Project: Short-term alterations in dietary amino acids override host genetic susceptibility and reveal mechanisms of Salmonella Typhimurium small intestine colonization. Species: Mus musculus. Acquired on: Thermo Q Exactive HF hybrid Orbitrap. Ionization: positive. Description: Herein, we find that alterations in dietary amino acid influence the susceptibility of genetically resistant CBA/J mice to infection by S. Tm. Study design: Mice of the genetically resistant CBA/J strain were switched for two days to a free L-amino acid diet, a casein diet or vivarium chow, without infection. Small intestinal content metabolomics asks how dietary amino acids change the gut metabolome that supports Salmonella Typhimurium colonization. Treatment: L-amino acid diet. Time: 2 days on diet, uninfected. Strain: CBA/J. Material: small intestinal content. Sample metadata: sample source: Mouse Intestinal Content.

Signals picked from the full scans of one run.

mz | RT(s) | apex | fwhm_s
517.3343 | 481 | 7.6e5 | 6
257.0629 | 481 | 6.3e5 | 6
259.1633 | 481 | 6.1e5 | 6
280.0919 | 481 | 3.1e6 | 5
184.0733 | 481 | 9.5e5 | 6
409.2442 | 481 | 9.2e5 | 5
405.1977 | 481 | 8.1e5 | 4
124.9996 | 481 | 7.7e5 | 5
733.9795 | 481 | 5.4e5 | 6
424.1711 | 481 | 5.3e5 | 5
276.1553 | 481 | 9.6e5 | 5
680.8822 | 481 | 7.6e5 | 6
416.2136 | 481 | 7.4e5 | 6
219.0975 | 481 | 6.6e5 | 3
590.3326 | 481 | 6.5e5 | 4
733.9047 | 482 | 3.0e6 | 6
706.3249 | 482 | 1.2e6 | 5
598.3920 | 482 | 6.3e5 | 6
84.0448 | 482 | 1.3e6 | 4
398.2032 | 482 | 9.1e5 | 8
219.0975 | 482 | 6.1e5 | 3
442.2770 | 482 | 5.5e5 | 15
555.3554 | 482 | 1.4e6 | 5
734.4062 | 483 | 2.5e6 | 5
356.1813 | 483 | 1.7e6 | 5
444.3178 | 483 | 1.4e6 | 6
633.8288 | 483 | 9.8e5 | 4
404.2137 | 483 | 6.2e5 | 5
294.1812 | 483 | 3.2e6 | 5
743.4407 | 483 | 2.0e6 | 6
87.0557 | 483 | 3.4e6 | 6
198.1237 | 483 | 6.0e5 | 5
430.3022 | 484 | 1.1e6 | 7
448.2551 | 484 | 6.3e5 | 5
417.1977 | 484 | 6.2e5 | 6
116.0341 | 484 | 2.5e6 | 5
323.1905 | 484 | 1.1e6 | 5
398.1558 | 484 | 6.2e5 | 5
155.0427 | 484 | 1.6e6 | 5
517.2997 | 484 | 7.3e5 | 4
295.1844 | 484 | 5.6e5 | 5
359.2400 | 484 | 4.2e6 | 6
515.3552 | 484 | 2.1e6 | 5
456.3179 | 484 | 1.0e6 | 6
635.2881 | 484 | 9.3e5 | 5
873.0025 | 484 | 9.1e5 | 4
618.2856 | 484 | 8.7e5 | 3
490.1917 | 484 | 6.3e5 | 15
622.3556 | 484 | 6.2e5 | 5
900.9467 | 485 | 1.2e6 | 4
219.1340 | 485 | 6.3e5 | 5
320.1445 | 485 | 1.1e6 | 8
587.3762 | 485 | 1.5e6 | 4
488.3190 | 485 | 5.5e5 | 5
900.4453 | 486 | 1.2e6 | 4
357.2494 | 486 | 1.9e6 | 24
332.0753 | 486 | 1.2e6 | 7
294.1917 | 486 | 1.0e6 | 5
805.3395 | 486 | 7.1e5 | 4
446.2972 | 486 | 6.3e5 | 5
433.2041 | 486 | 5.5e5 | 4
74.0964 | 486 | 3.6e6 | 28
231.1452 | 486 | 9.9e5 | 6
661.3698 | 486 | 6.3e5 | 5
345.2244 | 487 | 4.2e6 | 5
545.3658 | 487 | 7.1e5 | 4
411.2349 | 487 | 2.7e6 | 4
654.3002 | 487 | 8.4e5 | 4
349.1717 | 487 | 8.3e5 | 5
298.1034 | 487 | 7.7e5 | 5
366.2134 | 487 | 7.7e5 | 16
598.3272 | 487 | 5.3e5 | 4
177.0871 | 488 | 1.6e6 | 4
478.2694 | 488 | 1.4e6 | 5
269.1608 | 488 | 3.0e6 | 4
340.1979 | 488 | 9.7e5 | 6
686.4193 | 488 | 6.9e5 | 5
795.4719 | 489 | 3.7e6 | 6
479.2719 | 489 | 5.7e5 | 7
359.2651 | 489 | 3.9e6 | 8
304.1502 | 489 | 1.1e6 | 6
673.1318 | 489 | 7.3e5 | 5
204.0980 | 490 | 1.9e6 | 5
645.3454 | 490 | 6.5e5 | 7
333.1919 | 490 | 4.1e6 | 5
230.1136 | 490 | 2.5e6 | 5
581.3129 | 490 | 1.1e6 | 5
673.3824 | 490 | 9.8e5 | 4
365.2182 | 490 | 5.4e5 | 5
673.6330 | 490 | 8.8e5 | 5
402.1982 | 491 | 1.1e6 | 5
914.5663 | 491 | 5.4e5 | 5
221.1132 | 492 | 8.4e5 | 5
219.1291 | 492 | 7.4e5 | 7
159.0765 | 492 | 3.7e6 | 5
198.0850 | 492 | 6.1e5 | 5
326.1822 | 492 | 4.2e6 | 5
508.2613 | 492 | 1.5e6 | 5
793.4197 | 492 | 1.1e6 | 5
501.3393 | 492 | 1.1e6 | 5
